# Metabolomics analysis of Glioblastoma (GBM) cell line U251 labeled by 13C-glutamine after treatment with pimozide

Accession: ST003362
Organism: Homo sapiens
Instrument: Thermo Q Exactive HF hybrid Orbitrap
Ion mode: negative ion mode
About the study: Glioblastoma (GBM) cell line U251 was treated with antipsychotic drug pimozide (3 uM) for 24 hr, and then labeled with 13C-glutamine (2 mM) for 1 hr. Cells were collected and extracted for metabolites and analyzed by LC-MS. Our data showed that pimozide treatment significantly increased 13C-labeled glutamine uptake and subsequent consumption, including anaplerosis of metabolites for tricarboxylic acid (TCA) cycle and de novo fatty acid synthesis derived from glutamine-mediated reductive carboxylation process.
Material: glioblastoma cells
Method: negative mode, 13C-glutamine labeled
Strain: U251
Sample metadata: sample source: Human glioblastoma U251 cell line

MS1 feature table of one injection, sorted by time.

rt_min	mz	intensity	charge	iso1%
7.71	300.889	7.5e5	-	-
7.71	420.848	2.2e5	-	-
7.71	146.946	1.8e5	-	-
7.71	674.783	1.7e5	-	-
7.71	426.856	1.7e5	-	-
7.71	362.928	1.6e5	-	-
7.72	576.804	2.9e5	-	-
7.72	395.083	1.8e5	-	-
7.72	456.845	1.1e6	-	-
7.72	373.101	9.8e5	1	14
7.72	554.823	8.0e5	-	-
7.72	404.875	5.2e5	-	-
7.72	472.819	4.3e5	-	-
7.72	358.869	3.1e5	-	-
7.72	256.910	1.8e5	-	-
7.73	652.801	4.2e5	-	-
7.73	570.796	2.7e5	-	-
7.73	352.861	1.0e6	-	-
7.73	247.057	4.0e5	-	-
7.73	276.895	3.6e5	-	-
7.73	750.778	2.2e5	-	-
7.73	289.033	3.3e5	-	-
7.74	630.818	1.1e6	-	-
7.74	175.947	2.9e5	-	-
7.74	512.862	1.8e5	-	-
7.74	279.083	1.4e5	-	-
7.74	178.940	8.9e5	-	-
7.74	450.837	8.4e5	-	-
7.74	226.978	7.1e5	-	-
7.74	294.927	7.1e5	-	-
7.74	548.814	6.3e5	-	-
7.74	526.832	5.5e5	-	-
7.74	728.795	3.5e5	-	-
7.74	426.022	3.0e5	-	-
7.74	646.791	2.8e5	-	-
7.74	619.828	2.0e5	-	-
7.74	315.459	1.3e5	-	-
7.74	236.902	8.0e5	-	-
7.74	414.846	7.2e5	-	-
7.74	306.944	7.2e5	-	-
7.74	296.894	6.6e5	-	-
7.74	608.836	4.4e5	-	-
7.74	218.933	4.4e5	-	-
7.74	512.822	3.8e5	-	-
7.74	356.861	3.1e5	-	-
7.74	581.829	2.8e5	-	-
7.74	318.876	2.6e5	-	-
7.74	234.901	2.1e5	-	-
7.74	294.907	1.7e5	-	-
7.74	436.829	1.5e5	-	-
7.74	214.892	3.3e5	-	-
7.74	132.946	2.5e5	-	-
7.74	320.062	2.3e5	-	-
7.74	387.009	1.8e5	-	-
7.75	189.052	8.7e5	-	-
7.75	255.913	2.1e5	-	-
7.75	422.087	3.0e5	-	-
7.75	177.940	1.8e5	-	-
7.76	394.846	2.1e5	-	-
7.76	566.051	5.0e5	1	33
7.77	234.913	3.3e5	-	-
7.77	587.029	2.4e5	-	-
7.77	613.140	2.2e5	-	-
7.77	356.999	1.8e5	-	-
7.77	282.962	1.0e6	-	-
7.77	286.945	2.7e5	-	-
7.77	478.828	1.5e5	-	-
7.77	186.990	1.4e5	-	-
7.77	266.967	1.5e5	-	-
7.78	168.991	4.9e5	-	-
7.78	215.010	3.2e5	-	-
7.78	252.924	7.1e5	-	-
7.78	196.895	5.8e5	1	8
7.78	352.967	3.0e5	-	-
7.78	378.097	1.9e5	-	-
7.78	358.869	1.9e5	-	-
7.78	420.848	1.5e5	-	-
7.78	380.940	1.3e5	-	-
7.78	259.022	3.3e5	-	-
7.78	334.957	1.9e5	-	-
7.78	306.897	1.7e5	-	-
7.78	230.991	1.6e5	-	-
7.78	324.919	1.6e5	-	-
7.78	154.928	1.5e5	-	-
7.78	167.979	1.4e5	-	-
7.78	469.544	1.4e5	-	-
7.78	370.978	1.4e5	-	-
7.79	138.985	3.9e5	-	-
7.79	232.046	1.6e5	-	-
7.79	244.952	1.4e5	-	-
7.79	173.009	3.0e5	-	-
7.79	352.903	2.7e5	-	-
7.79	304.067	2.2e5	-	-
7.79	214.036	2.0e5	-	-
7.79	248.918	2.1e5	-	-
7.79	231.931	1.5e5	-	-
7.79	368.877	1.4e5	-	-
7.80	254.926	6.1e5	-	-
7.80	129.019	3.2e5	-	-
7.80	145.014	1.5e5	-	-
7.80	115.004	6.6e5	-	-
7.80	261.072	4.5e5	-	-
7.80	101.024	2.0e5	-	-
7.80	165.019	7.3e5	1	10
7.80	136.863	5.2e5	-	-
7.80	147.030	4.6e5	-	-
7.80	121.030	3.0e5	-	-
7.80	270.900	2.4e5	-	-
7.80	103.004	1.7e5	-	-
7.80	268.942	1.5e5	-	-
7.81	319.043	2.9e5	-	-
7.81	116.928	2.6e5	-	-
7.81	286.911	1.8e5	1	13
7.81	208.934	9.7e5	-	-
7.81	131.035	4.6e5	-	-
7.81	117.019	4.3e5	-	-
7.81	210.931	3.8e5	-	-
7.81	130.958	2.5e5	-	-
7.81	194.906	2.0e5	-	-
7.83	304.944	3.0e5	-	-
7.83	324.037	1.9e5	-	-
7.83	322.913	1.4e5	-	-
7.84	154.947	3.5e5	-	-
7.84	194.989	5.7e5	-	-
7.84	113.989	5.4e5	-	-
7.84	262.976	3.5e5	-	-
7.84	274.955	3.2e5	-	-
7.84	342.087	3.1e5	1	19
7.84	326.925	1.3e5	-	-
7.84	218.963	5.9e5	-	-
7.84	128.005	3.0e5	-	-
7.84	173.957	2.1e5	-	-
7.84	276.991	1.7e5	-	-
7.85	248.960	3.1e5	-	-
7.85	222.941	2.0e5	-	-
7.85	185.989	2.2e5	-	-
7.85	180.973	6.2e5	-	-
7.88	243.042	4.9e5	-	-
7.88	209.004	2.1e5	-	-
7.88	114.990	2.0e5	-	-
7.96	214.999	1.8e5	-	-
7.98	612.147	2.3e5	-	-
7.99	296.999	3.3e5	-	-
7.99	611.145	9.2e5	-	-
8.00	289.114	2.7e5	1	12
8.00	633.126	2.2e5	1	28
8.05	186.929	2.0e5	-	-
8.05	164.948	3.2e5	-	-
8.05	98.956	2.6e5	-	-
8.07	86.008	1.5e5	-	-
8.13	300.000	2.1e5	-	-
8.13	579.026	6.6e5	1	20
8.19	86.008	1.7e5	-	-
8.28	102.957	3.4e5	-	-
8.29	157.872	1.8e5	-	-
8.39	360.970	3.9e5	1	9
8.40	339.992	1.9e5	-	-
8.40	368.999	1.7e5	1	13
8.44	155.874	2.3e5	-	-
8.46	132.868	9.0e5	-	-
8.51	134.865	9.3e5	-	-
8.51	136.863	3.3e5	-	-
8.59	264.951	1.5e5	-	-
8.60	213.086	6.6e5	1	9
8.60	319.063	1.4e5	1	22
8.61	232.924	2.6e5	-	-
8.62	146.102	3.2e5	1	8
8.71	222.049	7.7e5	1	8
8.71	331.113	2.4e5	-	-
8.71	93.046	1.8e5	-	-
8.71	236.065	1.7e5	-	-
8.71	482.960	2.3e5	-	-
8.71	155.059	2.0e5	-	-
8.72	328.027	4.5e5	1	18
8.72	309.131	4.1e5	1	13
8.72	110.072	1.6e5	-	-
8.72	137.036	1.5e5	-	-
8.73	505.987	9.2e5	-	-
8.73	421.158	2.5e5	1	21
8.75	174.108	3.9e5	1	8
8.76	131.083	7.0e5	-	-
8.76	241.092	5.3e5	-	-
8.82	323.146	1.5e5	-	-
8.82	485.198	2.7e5	1	20
8.89	157.872	1.6e5	-	-
8.90	155.874	2.1e5	-	-
9.09	136.863	2.9e5	-	-
9.09	134.865	8.0e5	-	-
9.11	132.868	7.9e5	-	-
9.11	208.934	9.5e5	-	-
9.11	286.911	2.5e5	-	-
9.12	618.921	3.9e5	1	17
9.12	558.899	3.5e5	1	11
9.12	326.940	2.6e5	2	20
9.12	244.996	2.0e5	-	-
9.12	576.910	1.3e5	1	18
9.12	260.965	3.5e5	1	14
9.12	231.931	2.2e5	-	-
9.12	287.984	1.3e5	-	-
9.13	304.525	1.3e6	2	19
